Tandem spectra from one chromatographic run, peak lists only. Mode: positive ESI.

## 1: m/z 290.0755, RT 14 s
Peak m/z  I(rel)
81.036  72
85.027  70
97.028  113
98.975  202
99.045  113
109.028  545
110.013  64
110.033  69
119.015  66
123.043  63
127.038  999
128.043  87
131.016  55
134.022  69
134.995  59
137.031  64
146.024  71
152.023  84
155.029  94
158.998  126
164.029  70
170.033  74
170.994  63
177.006  121
189.005  71
191.041  108
200.044  140
237.025  76

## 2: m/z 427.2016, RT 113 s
Peak m/z  I(rel)
119.087  34
135.080  47
145.028  194
145.096  34
159.082  36
175.074  125
175.112  97
177.054  999
178.058  157
180.103  37
187.110  58
189.089  45
193.091  54
197.127  49
199.109  34
201.129  56
203.103  55
205.122  32
211.112  57
215.134  33
217.122  70
229.122  83
247.133  147
248.129  47
265.141  259
266.143  42
343.166  169
344.168  45

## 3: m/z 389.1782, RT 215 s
Peak m/z  I(rel)
109.102  42
133.098  57
137.094  123
138.100  44
151.073  43
163.113  45
189.127  74
207.139  187
225.141  42
389.178  999

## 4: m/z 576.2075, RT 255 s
Peak m/z  I(rel)
121.058  42
152.109  60
177.053  452
178.060  49
328.154  999
329.159  208
573.200  63
576.210  39

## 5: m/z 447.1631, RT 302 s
Peak m/z  I(rel)
145.030  79
177.059  65
185.041  361
215.028  61
216.038  999
217.043  145
218.050  48
219.018  62
285.111  147
286.112  61
377.088  110
378.094  295
379.101  85
447.162  410

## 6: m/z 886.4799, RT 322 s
Peak m/z  I(rel)
886.480  999

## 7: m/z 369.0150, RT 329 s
Peak m/z  I(rel)
151.039  25
283.097  40
297.076  53
311.090  76
312.098  168
313.068  29
315.086  140
325.068  21
327.086  204
328.056  22
329.101  217
339.086  110
340.094  108
341.068  22
341.103  71
343.081  999
357.097  301
358.105  118

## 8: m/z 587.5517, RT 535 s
Peak m/z  I(rel)
587.401  32
587.550  999

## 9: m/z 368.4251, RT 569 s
Peak m/z  I(rel)
85.103  29
324.326  726
325.330  189
368.424  999

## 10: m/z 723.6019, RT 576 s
Peak m/z  I(rel)
95.084  6
107.084  9
135.114  6
148.997  96
167.008  8
183.042  8
261.217  5
263.237  7
335.255  5
337.273  7
467.255  15
575.505  34
576.506  14
577.511  5
595.470  26
596.469  11
597.485  72
598.489  34
599.503  48
600.504  14
601.516  46
602.521  16
615.499  5
721.483  9
721.595  7
723.602  999

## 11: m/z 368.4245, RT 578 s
Peak m/z  I(rel)
324.326  579
325.328  158
368.424  999

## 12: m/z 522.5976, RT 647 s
Peak m/z  I(rel)
190.902  50
522.596  999

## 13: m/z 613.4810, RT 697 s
Peak m/z  I(rel)
283.262  42
313.270  50
357.241  35
613.481  999

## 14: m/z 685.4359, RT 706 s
Peak m/z  I(rel)
683.444  5
685.437  999

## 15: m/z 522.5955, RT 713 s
Peak m/z  I(rel)
215.998  40
522.598  999

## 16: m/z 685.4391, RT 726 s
Peak m/z  I(rel)
313.275  28
615.498  999
616.500  403
617.507  97
685.438  994

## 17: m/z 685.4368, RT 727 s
Peak m/z  I(rel)
90.979  33
313.274  32
337.272  25
615.496  699
616.500  313
617.502  79
618.506  43
685.437  999

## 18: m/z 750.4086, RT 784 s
Peak m/z  I(rel)
148.996  35
709.381  999
710.385  509
711.381  490
712.383  177
713.389  24

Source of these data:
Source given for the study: food metagenome
MS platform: maXis
Study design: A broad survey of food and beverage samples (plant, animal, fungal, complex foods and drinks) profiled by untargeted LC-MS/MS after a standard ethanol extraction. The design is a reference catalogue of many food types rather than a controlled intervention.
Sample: material: Orange_peel; method: C18 reverse phase UHPLC, ESI positive, Bruker maXis impact HD; extract: ethanol-water (19:1); food category: food_source_plant; setting: solid material, frozen
Data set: GFOP - Food - Beverage - Data set 1
Tags: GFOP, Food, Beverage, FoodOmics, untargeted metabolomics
